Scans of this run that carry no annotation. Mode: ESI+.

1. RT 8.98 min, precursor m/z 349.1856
114.092(10%); 123.078(5%); 135.080(6%); 180.883(8%); 208.129(8%); 289.154(5%); 331.216(5%); 347.221(6%); 349.185(100%)

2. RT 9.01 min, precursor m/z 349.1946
132.987(59%); 170.066(53%); 180.923(65%); 275.075(53%); 333.207(50%); 347.169(100%)

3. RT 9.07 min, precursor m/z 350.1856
151.079(20%); 182.891(22%); 183.949(17%); 213.138(17%); 251.131(21%); 334.089(26%); 348.143(17%); 350.184(100%)

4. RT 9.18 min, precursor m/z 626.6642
80.950(3%); 164.960(5%); 167.926(3%); 182.968(3%); 190.901(17%); 208.914(8%); 209.886(3%); 212.918(4%); 215.149(4%); 225.930(4%); 243.943(6%); 246.974(3%); 247.931(6%); 268.995(3%); 269.942(7%); 271.940(4%); 274.938(4%); 289.944(6%); 329.936(3%); 330.960(3%); 331.959(4%); 351.965(5%); 393.968(6%); 394.968(4%); 476.001(5%); 476.997(5%); 477.993(5%); 478.993(4%); 540.007(6%); 541.004(12%); 559.010(8%); 560.020(3%); 622.059(6%); 623.030(100%); 624.035(60%); 625.037(6%)

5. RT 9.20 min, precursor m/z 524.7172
163.103(8%); 180.909(10%); 190.901(100%); 191.898(7%); 192.078(6%); 208.911(35%); 208.953(8%); 244.835(8%); 282.935(6%); 296.995(6%); 311.931(7%); 321.125(6%); 355.250(9%); 360.919(5%); 385.121(11%); 449.393(9%); 455.031(5%); 459.817(5%); 481.283(8%); 481.319(6%); 482.280(6%); 522.483(8%); 522.606(19%)

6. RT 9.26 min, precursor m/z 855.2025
134.994(5%); 249.165(8%); 284.818(4%); 285.813(4%); 287.190(6%); 297.085(7%); 300.070(5%); 325.158(6%); 344.994(7%); 349.280(6%); 351.147(5%); 355.019(4%); 355.069(10%); 357.066(6%); 357.103(4%); 360.046(8%); 365.194(4%); 371.098(10%); 372.139(8%); 374.110(4%); 391.168(6%); 402.738(5%); 416.803(5%); 419.302(4%); 429.086(7%); 443.195(4%); 446.128(7%); 578.997(4%); 666.560(6%); 666.784(6%); 689.377(7%); 690.952(5%); 792.832(8%); 801.178(5%); 837.993(7%); 855.211(100%)

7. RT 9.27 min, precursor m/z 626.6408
145.015(6%); 185.969(5%); 190.901(7%); 191.904(10%); 206.981(5%); 208.909(7%); 212.909(5%); 225.930(9%); 245.943(9%); 247.929(5%); 253.925(6%); 268.923(5%); 274.931(5%); 286.969(5%); 287.945(6%); 289.954(5%); 290.003(5%); 290.928(11%); 308.946(8%); 331.953(6%); 332.955(13%); 351.961(12%); 385.098(5%); 414.989(6%); 455.993(7%); 456.979(7%); 495.013(7%); 508.379(5%); 541.007(17%); 542.010(9%); 622.026(6%); 623.033(100%); 623.462(7%); 624.026(31%); 624.176(5%); 625.035(6%)

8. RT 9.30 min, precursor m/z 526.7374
129.984(9%); 164.929(7%); 190.902(100%); 191.903(10%); 208.918(7%); 212.149(12%); 217.101(11%); 231.929(9%); 233.074(6%); 244.970(8%); 286.130(9%); 300.351(8%); 306.941(9%); 319.085(6%); 357.145(6%); 489.006(7%)

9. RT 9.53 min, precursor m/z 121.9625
121.081(26%); 121.967(100%); 122.044(20%); 122.102(27%)

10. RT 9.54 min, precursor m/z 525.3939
80.942(7%); 90.977(8%); 183.111(8%); 188.901(15%); 189.012(8%); 190.902(100%); 191.034(7%); 191.908(5%); 192.075(9%); 197.914(9%); 208.915(21%); 213.046(7%); 221.068(8%); 245.109(6%); 255.056(5%); 274.986(6%); 276.852(7%); 312.936(6%); 323.072(7%); 358.803(5%); 393.221(9%); 412.867(6%); 422.945(8%); 471.402(5%); 478.716(9%); 484.827(6%); 502.907(7%); 523.604(5%)

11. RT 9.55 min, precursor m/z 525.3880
173.071(4%); 180.069(7%); 187.064(5%); 190.903(100%); 191.902(7%); 208.922(6%); 209.908(8%); 235.175(6%); 251.128(4%); 255.994(5%); 273.133(7%); 275.075(4%); 330.191(5%); 355.076(6%); 355.164(6%); 357.217(6%); 409.242(4%); 425.257(5%); 482.310(4%); 482.441(7%); 489.065(5%); 523.291(5%); 525.393(13%)

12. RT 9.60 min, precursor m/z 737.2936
136.069(10%); 165.960(8%); 179.108(6%); 192.023(5%); 203.060(7%); 243.162(6%); 279.119(9%); 284.823(6%); 299.065(6%); 326.881(8%); 327.083(9%); 336.809(5%); 346.116(7%); 383.262(10%); 414.864(11%); 457.253(16%); 467.039(8%); 481.004(7%); 485.066(6%); 494.731(7%); 499.982(5%); 527.146(5%); 540.008(6%); 540.722(6%); 546.885(10%); 566.747(8%); 568.613(7%); 569.382(100%); 570.388(32%); 571.347(7%); 571.384(9%); 587.001(7%); 611.032(6%); 647.646(6%); 682.795(7%); 688.886(8%)

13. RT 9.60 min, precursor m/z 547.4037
113.135(18%); 165.020(15%); 193.014(100%); 193.093(8%); 203.062(7%); 237.119(9%); 247.006(6%); 258.935(6%); 286.932(7%); 305.139(88%); 306.139(23%); 308.257(6%); 308.818(6%); 323.154(15%); 324.160(16%); 347.273(11%); 348.175(5%); 377.987(6%); 378.896(6%); 402.284(6%); 405.422(6%); 417.259(10%); 435.217(5%); 435.281(6%); 489.821(6%); 493.951(5%); 503.688(6%); 545.236(8%)

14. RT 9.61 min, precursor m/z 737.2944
158.957(5%); 173.079(6%); 209.113(4%); 231.083(4%); 235.090(6%); 235.981(5%); 283.139(4%); 284.805(6%); 297.142(7%); 308.095(6%); 313.210(6%); 345.135(10%); 345.178(7%); 357.085(5%); 366.135(4%); 395.011(5%); 421.216(5%); 457.262(8%); 457.300(5%); 508.992(4%); 515.245(5%); 523.813(5%); 569.293(5%); 569.381(100%); 570.388(40%); 571.388(22%); 572.345(5%); 573.676(7%); 610.414(5%); 655.021(6%); 712.968(5%); 721.594(5%); 734.569(9%)

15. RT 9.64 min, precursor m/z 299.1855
89.058(4%); 90.978(5%); 127.109(5%); 172.982(7%); 185.093(8%); 186.000(5%); 193.131(8%); 279.001(5%); 283.175(7%); 297.165(11%); 299.187(100%)

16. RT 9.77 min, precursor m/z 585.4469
90.977(4%); 132.988(4%); 163.914(4%); 174.013(4%); 190.900(4%); 191.049(3%); 208.910(3%); 245.964(3%); 248.865(8%); 249.857(5%); 250.869(4%); 257.020(5%); 271.161(3%); 279.021(4%); 279.932(3%); 297.296(3%); 305.143(3%); 332.998(3%); 336.898(4%); 337.019(3%); 346.994(4%); 353.000(4%); 357.040(3%); 358.754(4%); 372.971(3%); 387.061(3%); 415.036(4%); 415.277(3%); 416.954(3%); 418.211(4%); 419.036(3%); 496.759(3%); 530.387(6%); 543.871(3%); 582.947(3%); 585.450(100%)

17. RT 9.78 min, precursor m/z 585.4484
80.950(3%); 82.950(3%); 90.976(5%); 125.087(2%); 145.005(2%); 188.903(2%); 190.904(2%); 191.897(2%); 191.915(3%); 208.095(2%); 228.958(2%); 248.874(4%); 266.883(2%); 278.940(3%); 282.280(2%); 345.202(2%); 364.992(2%); 365.883(2%); 366.751(3%); 372.949(2%); 385.278(3%); 396.987(2%); 400.997(2%); 415.125(2%); 416.747(2%); 416.782(2%); 417.770(2%); 448.003(2%); 480.736(3%); 519.983(2%); 530.414(3%); 550.862(3%); 562.027(3%); 563.546(3%); 568.023(2%); 585.448(100%)

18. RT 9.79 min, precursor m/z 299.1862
88.996(7%); 109.040(6%); 129.986(6%); 184.894(8%); 190.972(6%); 204.960(8%); 210.118(6%); 214.122(4%); 233.903(5%); 252.868(7%); 253.175(5%); 262.154(5%); 297.151(6%); 299.182(100%)

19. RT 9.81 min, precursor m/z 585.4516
76.935(2%); 80.944(2%); 82.946(1%); 173.073(1%); 177.093(2%); 190.904(2%); 191.902(2%); 197.074(2%); 203.072(2%); 225.109(2%); 247.163(2%); 248.830(2%); 248.855(2%); 253.110(2%); 257.014(1%); 280.064(2%); 297.133(2%); 304.981(2%); 309.329(1%); 347.018(2%); 352.801(1%); 352.891(2%); 368.865(1%); 414.964(2%); 416.768(4%); 417.780(1%); 466.374(1%); 495.042(1%); 560.004(1%); 563.064(2%); 563.997(1%); 582.461(1%); 585.452(100%)

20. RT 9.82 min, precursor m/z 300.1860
161.018(89%); 191.006(68%); 213.089(64%); 220.861(100%); 243.060(57%); 247.010(79%); 256.908(68%); 295.926(57%); 298.175(71%); 298.242(71%)

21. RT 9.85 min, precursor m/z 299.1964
133.086(66%); 133.973(74%); 184.887(55%); 188.082(50%); 234.206(79%); 242.209(58%); 256.949(100%)

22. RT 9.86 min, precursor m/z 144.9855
74.938(5%); 85.040(7%); 107.079(8%); 114.956(9%); 116.974(4%); 121.966(100%); 122.968(10%); 123.965(13%); 131.963(10%); 132.966(11%)

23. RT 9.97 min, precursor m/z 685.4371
150.044(6%); 173.074(7%); 190.901(3%); 200.953(4%); 203.106(5%); 211.064(6%); 232.093(4%); 252.966(4%); 256.045(3%); 275.026(5%); 289.144(3%); 346.918(3%); 349.865(4%); 360.169(4%); 362.807(4%); 365.189(3%); 446.850(3%); 448.183(4%); 502.747(4%); 515.311(3%); 519.053(5%); 520.905(3%); 543.182(6%); 618.813(3%); 621.388(3%); 622.330(3%); 642.186(3%); 663.984(4%); 683.404(3%); 683.537(6%); 683.581(4%); 685.439(100%)

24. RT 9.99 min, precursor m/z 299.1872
85.100(6%); 89.057(3%); 99.080(5%); 129.991(7%); 160.072(4%); 160.094(4%); 162.993(5%); 177.135(4%); 190.917(4%); 197.108(4%); 203.110(4%); 211.095(5%); 215.105(6%); 251.035(3%); 253.162(5%); 264.152(4%); 283.178(5%); 293.048(4%); 299.183(100%)

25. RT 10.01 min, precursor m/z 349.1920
287.188(36%); 305.172(36%); 333.195(43%); 347.071(75%); 347.171(100%); 347.217(36%)

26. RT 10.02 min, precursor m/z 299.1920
80.950(94%); 82.945(58%); 90.978(61%); 133.087(100%); 163.038(74%); 177.166(52%); 217.150(58%); 230.133(68%); 232.101(55%); 236.978(52%); 282.122(68%); 293.989(55%); 297.032(77%); 297.203(77%)

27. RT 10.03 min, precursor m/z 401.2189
115.967(12%); 126.967(6%); 147.117(7%); 192.978(6%); 195.094(6%); 238.976(6%); 248.070(7%); 264.023(5%); 265.084(6%); 266.093(6%); 291.081(5%); 311.183(9%); 325.160(5%); 326.273(5%); 347.992(6%); 352.680(14%); 353.175(21%); 353.671(10%); 354.674(5%); 355.166(12%); 357.998(6%); 362.200(7%); 379.205(5%); 399.159(6%); 399.310(100%)

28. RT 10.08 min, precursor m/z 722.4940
155.972(2%); 327.076(2%); 383.143(4%); 384.133(2%); 439.204(6%); 495.261(6%); 496.273(2%); 551.328(9%); 552.334(8%); 553.331(4%); 607.389(7%); 608.401(7%); 663.458(17%); 664.455(5%); 685.436(100%); 685.671(2%); 686.437(35%)

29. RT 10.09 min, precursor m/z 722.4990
158.963(2%); 327.080(4%); 439.209(2%); 440.205(5%); 495.265(6%); 496.234(2%); 496.271(2%); 551.325(7%); 552.332(4%); 607.397(5%); 608.412(2%); 663.367(3%); 663.452(11%); 664.454(8%); 685.435(100%); 686.436(26%); 687.432(2%)

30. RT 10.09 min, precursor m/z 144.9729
103.014(3%); 116.976(7%); 121.965(100%); 122.963(5%); 123.965(8%); 131.962(22%); 132.959(4%); 133.974(5%)

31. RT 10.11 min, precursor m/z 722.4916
132.986(2%); 281.134(2%); 327.077(2%); 383.124(4%); 439.204(5%); 440.212(3%); 495.281(4%); 496.267(5%); 551.320(7%); 553.057(3%); 607.398(6%); 608.397(4%); 609.392(2%); 663.454(20%); 664.462(6%); 665.453(2%); 685.435(100%); 685.537(2%); 686.438(41%); 687.433(3%)

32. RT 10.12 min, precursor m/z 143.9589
85.059(3%); 115.017(4%); 116.967(3%); 121.965(100%); 131.962(18%); 133.977(3%)

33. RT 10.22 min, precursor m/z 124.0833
81.067(1%); 83.057(2%); 107.053(1%); 115.962(1%); 124.087(100%)

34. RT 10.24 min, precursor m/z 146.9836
122.970(6%); 123.964(100%); 132.965(6%); 133.957(11%); 146.981(25%)

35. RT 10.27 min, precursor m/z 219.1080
135.926(14%); 171.946(20%); 176.953(16%); 194.950(18%); 199.102(14%); 217.103(100%)

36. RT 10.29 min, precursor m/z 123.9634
107.030(66%); 123.962(100%)

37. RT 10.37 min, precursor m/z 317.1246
80.947(38%); 82.945(16%); 90.976(6%); 107.964(4%); 116.975(4%); 116.995(3%); 132.986(5%); 148.936(3%); 160.968(4%); 169.199(6%); 190.900(5%); 192.061(5%); 192.198(3%); 247.037(3%); 247.113(3%); 249.111(4%); 251.870(3%); 257.077(3%); 258.173(3%); 261.125(9%); 273.077(4%); 292.043(3%); 294.113(3%); 315.173(10%); 315.220(5%); 317.122(100%)

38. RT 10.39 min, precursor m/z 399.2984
118.965(31%); 120.999(52%); 121.100(50%); 126.967(43%); 133.972(39%); 159.974(44%); 177.986(39%); 179.973(39%); 189.086(39%); 191.909(52%); 204.987(41%); 225.176(41%); 229.272(54%); 247.931(82%); 254.923(35%); 261.011(41%); 261.910(56%); 263.037(46%); 270.914(44%); 273.954(41%); 275.973(30%); 290.921(37%); 312.915(31%); 313.952(59%); 329.955(37%); 333.159(59%); 341.208(37%); 351.959(37%); 353.961(33%); 357.995(41%); 365.097(63%); 378.005(100%); 391.047(87%); 393.982(39%); 397.269(56%)
